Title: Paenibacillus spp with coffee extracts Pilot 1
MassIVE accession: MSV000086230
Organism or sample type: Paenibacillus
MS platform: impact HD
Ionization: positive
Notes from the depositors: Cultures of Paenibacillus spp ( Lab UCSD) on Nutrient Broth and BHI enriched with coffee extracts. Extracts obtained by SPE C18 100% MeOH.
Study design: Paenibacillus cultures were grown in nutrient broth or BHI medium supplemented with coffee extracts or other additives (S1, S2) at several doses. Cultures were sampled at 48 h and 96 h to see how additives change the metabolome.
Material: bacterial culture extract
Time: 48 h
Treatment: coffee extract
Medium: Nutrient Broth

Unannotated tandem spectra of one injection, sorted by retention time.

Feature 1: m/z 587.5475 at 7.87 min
TOP, over 50%: 587.546
HIGH, 20 to 50%: 519.259
MID, 5 to 20%: 585.443, 520.263
LOW, up to 5%: 585.552, 521.263, 474.317, 254.968, 214.948, 210.032, 186.977, 176.991, 172.960, 166.986, 124.099, 123.093, 104.964

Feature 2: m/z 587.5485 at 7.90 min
TOP, over 50%: 587.547
HIGH, 20 to 50%: 519.257
MID, 5 to 20%: 585.452, 520.264
LOW, up to 5%: 585.528, 521.262, 515.455, 474.314, 357.196, 254.967, 191.015, 186.978, 184.868, 176.046, 175.013, 172.961, 104.964

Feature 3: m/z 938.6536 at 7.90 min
TOP, over 50%: 938.652, 919.638, 919.310
HIGH, 20 to 50%: 919.971, 918.971
MID, 5 to 20%: 934.979, 920.634, 920.306, 881.280, 880.944, 880.616, 880.288, 861.947, 861.606, 861.265, 860.934, 855.345, 854.585, 841.911, 157.078
LOW, up to 5%: 935.646, 911.639, 897.592, 895.288, 895.129, 891.850, 890.953, 860.583, 854.836, 842.591, 842.256, 841.584, 641.941, 583.389, 554.368, 525.344

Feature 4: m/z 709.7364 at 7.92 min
TOP, over 50%: 709.735
HIGH, 20 to 50%: 695.475, 695.222
MID, 5 to 20%: 706.742, 706.484, 706.237, 695.976, 695.725, 694.975, 665.352, 663.451, 551.323
LOW, up to 5%: 700.486, 696.766, 670.959, 665.456, 664.449, 641.926, 621.434, 607.389, 554.883, 554.360, 552.325, 496.826, 496.332, 495.266, 468.308, 435.282, 408.252, 389.239, 344.217, 268.985, 254.968, 186.978, 172.958, 90.947

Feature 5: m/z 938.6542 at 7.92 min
TOP, over 50%: 938.656, 919.640, 919.304, 918.973
HIGH, 20 to 50%: 919.977
MID, 5 to 20%: 920.640, 920.315, 880.940, 880.614, 880.275, 861.595, 861.259, 860.924, 855.094, 612.412, 496.326, 467.310, 254.967, 233.159
LOW, up to 5%: 936.385, 934.674, 918.620, 911.626, 896.861, 896.595, 890.294, 875.944, 869.367, 855.344, 854.831, 854.598, 842.587, 841.584, 496.830, 467.812, 240.952

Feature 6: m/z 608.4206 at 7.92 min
TOP, over 50%: 608.419
MID, 5 to 20%: 186.974
LOW, up to 5%: 606.428, 605.421, 323.137, 254.967, 240.952, 228.967, 214.953, 184.866, 176.046, 175.013, 172.956, 166.986, 158.941, 123.014, 107.938, 104.964, 90.946

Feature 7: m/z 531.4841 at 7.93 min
TOP, over 50%: 531.484
MID, 5 to 20%: 459.392, 458.397, 176.046, 172.960, 104.965
LOW, up to 5%: 529.416, 529.274, 392.343, 315.180, 301.198, 214.951, 184.867, 176.991, 175.014, 158.939, 90.946

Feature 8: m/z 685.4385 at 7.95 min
TOP, over 50%: 685.438
LOW, up to 5%: 665.943, 647.366, 519.260, 186.977, 184.873, 172.958

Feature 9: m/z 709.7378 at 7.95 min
TOP, over 50%: 709.738
HIGH, 20 to 50%: 695.477, 695.223, 694.974
MID, 5 to 20%: 706.732, 706.485, 706.232, 695.727, 665.354, 663.452, 608.397, 607.389, 552.332, 551.326, 254.970, 176.046
LOW, up to 5%: 707.505, 707.451, 696.477, 696.236, 695.982, 679.469, 666.357, 664.460, 583.900, 554.878, 554.371, 495.266, 473.979, 438.281, 415.930, 380.232, 371.231, 240.949, 228.966, 186.977

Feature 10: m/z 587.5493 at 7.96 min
TOP, over 50%: 587.547
HIGH, 20 to 50%: 519.261
MID, 5 to 20%: 585.448, 520.263, 172.959
LOW, up to 5%: 585.533, 521.261, 474.325, 311.285, 268.984, 254.969, 240.951, 214.951, 191.007, 189.029, 186.975, 184.871, 176.047, 104.965, 64.944

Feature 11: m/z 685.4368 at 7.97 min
TOP, over 50%: 685.437
LOW, up to 5%: 519.256, 240.949, 228.963, 172.959, 104.966

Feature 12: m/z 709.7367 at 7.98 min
TOP, over 50%: 709.736
HIGH, 20 to 50%: 695.475, 695.226
MID, 5 to 20%: 706.491, 706.240, 695.724, 694.972, 663.452, 607.390, 551.326
LOW, up to 5%: 707.488, 707.265, 706.978, 706.723, 696.219, 695.977, 670.960, 670.465, 666.362, 665.353, 664.458, 641.448, 612.406, 583.390, 554.373, 496.328, 495.269, 447.288, 438.286, 254.966, 240.954, 228.965, 186.105, 172.961, 157.078, 90.946

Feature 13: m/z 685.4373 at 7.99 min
TOP, over 50%: 685.437
LOW, up to 5%: 683.434, 519.259, 186.976, 172.959

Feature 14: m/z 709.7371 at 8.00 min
TOP, over 50%: 709.736
HIGH, 20 to 50%: 695.478, 695.228, 694.972
MID, 5 to 20%: 706.493, 706.228, 695.972, 695.729, 663.448, 607.387
LOW, up to 5%: 707.466, 706.977, 706.723, 705.978, 696.227, 670.450, 665.359, 664.462, 641.435, 608.392, 583.395, 554.373, 551.324, 525.846, 496.824, 495.263, 467.298, 438.278, 415.932, 409.260, 380.238, 371.234, 254.967, 240.956, 172.957, 157.081

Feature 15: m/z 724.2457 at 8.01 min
TOP, over 50%: 685.437
HIGH, 20 to 50%: 686.440
MID, 5 to 20%: 724.248, 721.492, 721.242, 720.991, 720.743, 709.986, 709.736, 709.480, 687.445
LOW, up to 5%: 721.747, 710.490, 710.235

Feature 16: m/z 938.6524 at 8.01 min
TOP, over 50%: 938.656, 919.307
HIGH, 20 to 50%: 920.316, 919.975, 919.642, 918.972
MID, 5 to 20%: 920.634, 881.278, 880.948, 880.620, 880.271, 875.607, 861.600, 861.254, 860.936, 855.590, 855.091, 583.393, 409.259, 254.971, 186.101
LOW, up to 5%: 934.649, 920.975, 918.616, 881.604, 879.612, 874.604, 860.348, 855.341, 854.836, 854.592, 467.299, 389.249, 380.236, 240.951, 186.979

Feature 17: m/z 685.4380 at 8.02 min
TOP, over 50%: 685.438
LOW, up to 5%: 683.422, 519.262, 254.967, 186.977, 184.868, 172.957, 104.964

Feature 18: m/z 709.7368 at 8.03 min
TOP, over 50%: 709.736
HIGH, 20 to 50%: 695.474, 695.222
MID, 5 to 20%: 706.485, 706.232, 695.729, 694.975, 663.458, 612.418, 607.391, 467.302
LOW, up to 5%: 706.973, 706.729, 706.165, 695.984, 695.321, 664.467, 641.951, 641.435, 639.494, 552.335, 551.329, 525.849, 505.332, 495.264, 447.289, 409.264, 380.739, 380.239, 254.969, 240.954, 117.064, 104.965

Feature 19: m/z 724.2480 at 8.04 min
TOP, over 50%: 685.438
HIGH, 20 to 50%: 686.440
MID, 5 to 20%: 724.248, 721.490, 721.245, 720.992, 720.740, 709.988, 709.734, 687.444
LOW, up to 5%: 721.749, 720.497, 710.482, 710.238, 709.492, 706.481, 703.454, 688.446

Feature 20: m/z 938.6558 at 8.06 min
TOP, over 50%: 938.658, 919.306
HIGH, 20 to 50%: 919.978, 919.640, 918.973, 880.614
MID, 5 to 20%: 920.642, 920.311, 881.282, 880.952, 880.284, 861.591, 861.272, 860.931, 855.342, 855.089, 854.844, 841.922, 641.445, 254.969
LOW, up to 5%: 921.302, 881.598, 879.919, 875.945, 862.264, 854.607, 841.578, 840.820, 583.892, 554.375, 525.343, 467.302, 438.285, 409.257, 175.111, 99.049

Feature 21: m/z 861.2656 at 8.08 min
TOP, over 50%: 861.265
MID, 5 to 20%: 859.570, 842.586, 842.253, 841.915, 841.580
LOW, up to 5%: 859.354, 849.320, 848.826, 842.916, 841.080, 840.836, 840.581, 840.325, 837.562, 826.560, 826.062, 825.825, 823.802, 823.555, 823.314, 816.056, 815.800, 758.011, 612.915, 505.331, 496.321, 447.293, 438.280, 409.258, 240.951, 172.958

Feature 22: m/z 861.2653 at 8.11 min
TOP, over 50%: 861.265
MID, 5 to 20%: 859.584, 842.589, 842.251, 841.917, 841.587
LOW, up to 5%: 859.336, 859.079, 858.078, 849.321, 848.817, 844.828, 841.083, 840.831, 840.577, 840.326, 827.321, 825.814, 823.309, 816.552, 816.300, 816.060, 815.817, 779.277, 612.411, 554.370, 525.346, 467.810, 467.317, 409.260, 389.245, 254.967

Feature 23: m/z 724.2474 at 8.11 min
TOP, over 50%: 685.437
HIGH, 20 to 50%: 686.442
MID, 5 to 20%: 724.247, 721.491, 721.245, 720.994, 720.740, 710.230, 709.980, 709.735, 709.487, 687.448
LOW, up to 5%: 721.740, 720.493, 710.495, 254.969

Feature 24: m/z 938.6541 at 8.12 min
TOP, over 50%: 938.658
HIGH, 20 to 50%: 919.642, 919.310, 918.973
MID, 5 to 20%: 920.314, 919.974, 881.290, 880.951, 880.619, 880.277, 861.932, 861.270, 860.922, 855.606, 855.096, 854.866, 641.427, 554.372, 240.950
LOW, up to 5%: 935.211, 920.638, 896.862, 896.606, 895.856, 891.371, 879.609, 848.824, 841.916, 841.581, 728.501, 670.952, 525.351, 438.789, 438.283, 254.966, 172.957

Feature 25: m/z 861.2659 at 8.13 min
TOP, over 50%: 861.266
MID, 5 to 20%: 859.572, 842.256, 841.917, 841.583
LOW, up to 5%: 859.336, 857.556, 849.328, 849.076, 842.928, 842.592, 841.331, 841.084, 840.838, 840.577, 840.339, 827.059, 826.809, 826.562, 826.331, 826.068, 823.551, 816.062, 815.798, 815.548, 805.046, 729.017, 641.927, 641.428, 583.397, 525.348, 496.322, 438.281, 157.081

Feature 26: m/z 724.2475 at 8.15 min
TOP, over 50%: 685.437
HIGH, 20 to 50%: 686.443
MID, 5 to 20%: 724.247, 721.494, 721.245, 720.992, 720.742, 709.986, 709.736, 709.483, 687.448
LOW, up to 5%: 721.746, 720.498, 710.234, 254.968

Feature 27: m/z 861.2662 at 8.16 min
TOP, over 50%: 861.265
MID, 5 to 20%: 842.251, 841.922, 841.583
LOW, up to 5%: 859.585, 859.349, 849.075, 848.829, 842.917, 842.578, 841.337, 841.070, 840.840, 840.580, 840.330, 827.069, 824.052, 823.813, 823.311, 816.308, 795.547, 554.366, 525.344, 496.328, 467.805, 467.303, 447.290, 438.283, 186.105

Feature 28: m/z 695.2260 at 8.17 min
TOP, over 50%: 695.229
MID, 5 to 20%: 612.412
LOW, up to 5%: 693.463, 692.474, 692.248, 691.976, 676.960, 651.444, 583.392, 551.367, 525.352, 513.006, 505.356, 496.332, 467.312, 447.290, 435.280, 415.942, 409.264, 396.915, 389.247, 371.234, 313.190, 254.973, 240.956, 228.967, 186.975, 176.044, 175.015, 172.959

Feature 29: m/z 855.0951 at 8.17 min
TOP, over 50%: 855.094
MID, 5 to 20%: 853.579, 853.326, 852.833, 852.574, 852.335, 852.083, 851.588, 840.841, 840.585, 840.333, 840.085, 838.076, 837.819, 837.563, 816.057, 815.806, 815.564, 812.555, 812.297, 612.410, 554.366, 496.330, 493.326, 474.306, 454.959, 435.278, 409.262, 233.160
LOW, up to 5%: 816.571, 641.934, 641.435, 525.850, 525.348, 496.834, 467.299

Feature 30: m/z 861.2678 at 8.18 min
TOP, over 50%: 861.266
MID, 5 to 20%: 841.919, 841.583
LOW, up to 5%: 859.588, 859.337, 859.085, 858.594, 857.533, 849.563, 849.330, 849.073, 848.828, 842.582, 842.255, 841.824, 841.334, 841.082, 840.836, 840.584, 840.339, 836.568, 823.303, 816.063, 815.560, 612.919, 612.411, 583.391, 525.851, 525.346, 496.331, 467.307, 438.290, 409.257

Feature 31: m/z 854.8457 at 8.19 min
TOP, over 50%: 854.844
MID, 5 to 20%: 853.335, 853.067, 852.834, 852.585, 852.333, 852.083, 851.583, 851.336, 851.250, 841.087, 840.579, 840.346, 838.077, 837.825, 837.565, 816.553, 816.056, 815.556, 812.561, 812.301, 795.555, 641.430, 583.395, 554.372, 532.360, 525.350, 496.829, 496.325, 438.286, 435.277, 409.263, 186.105
LOW, up to 5%: 838.321, 670.465, 551.367

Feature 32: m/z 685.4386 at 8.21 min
TOP, over 50%: 685.438

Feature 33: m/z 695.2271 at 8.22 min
TOP, over 50%: 695.227
MID, 5 to 20%: 254.969, 104.964
LOW, up to 5%: 693.538, 693.456, 693.382, 691.745, 652.452, 641.440, 612.406, 589.392, 554.870, 554.370, 525.844, 525.349, 496.323, 468.299, 454.961, 438.275, 415.931, 409.760, 380.241, 371.228, 342.708, 327.000, 255.148, 240.951, 230.920, 214.952, 186.106, 176.992, 176.047, 172.959

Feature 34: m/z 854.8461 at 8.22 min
TOP, over 50%: 854.844
MID, 5 to 20%: 853.067, 852.833, 852.579, 852.332, 852.082, 851.933, 851.582, 851.251, 841.087, 840.848, 840.578, 840.330, 840.077, 838.317, 838.076, 837.828, 816.065, 815.553, 812.303, 699.482, 687.451, 583.399, 554.372, 496.326, 493.659, 467.308, 447.289, 438.282, 409.260
LOW, up to 5%: 811.323, 709.727, 699.978, 670.473, 583.897, 525.346

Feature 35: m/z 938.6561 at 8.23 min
TOP, over 50%: 938.659
HIGH, 20 to 50%: 919.640, 919.311, 918.975
MID, 5 to 20%: 920.313, 919.985, 881.279, 880.953, 880.609, 880.273, 861.266, 860.933, 855.092, 854.843, 728.497, 686.440, 685.446, 525.849, 525.347, 496.331, 467.302, 278.178
LOW, up to 5%: 934.654, 879.935, 878.094, 875.935, 861.952, 861.600, 849.082, 786.534, 670.453, 641.939, 641.440, 612.417, 467.808, 380.234

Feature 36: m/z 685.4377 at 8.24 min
TOP, over 50%: 685.438

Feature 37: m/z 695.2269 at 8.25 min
TOP, over 50%: 695.226
MID, 5 to 20%: 240.951
LOW, up to 5%: 693.474, 693.446, 677.468, 676.967, 670.982, 641.433, 612.905, 555.373, 554.869, 554.366, 551.322, 496.333, 467.306, 454.961, 438.286, 435.277, 409.259, 396.920, 389.249, 380.232, 351.723, 351.214, 305.858, 254.969, 186.973, 176.044, 172.959, 157.099, 104.966

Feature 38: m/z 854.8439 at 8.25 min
TOP, over 50%: 854.844
MID, 5 to 20%: 853.079, 852.831, 852.580, 852.330, 852.084, 851.832, 851.342, 841.341, 840.837, 840.591, 840.082, 838.069, 837.823, 837.572, 816.044, 815.809, 812.559, 812.298, 787.037, 687.445, 686.442, 685.439, 641.937, 641.442, 583.391, 554.377, 525.347, 496.323, 493.328, 454.962, 438.282, 409.764, 117.065
LOW, up to 5%: 811.809, 532.022

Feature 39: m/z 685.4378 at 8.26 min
TOP, over 50%: 685.437

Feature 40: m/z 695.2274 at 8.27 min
TOP, over 50%: 695.222
MID, 5 to 20%: 677.461, 554.371, 525.347
LOW, up to 5%: 693.467, 692.467, 677.219, 670.948, 670.450, 653.016, 641.448, 621.426, 612.409, 583.893, 563.380, 554.884, 532.025, 496.326, 467.799, 438.285, 415.927, 409.255, 380.243, 313.184, 263.146, 240.952, 200.934, 117.066
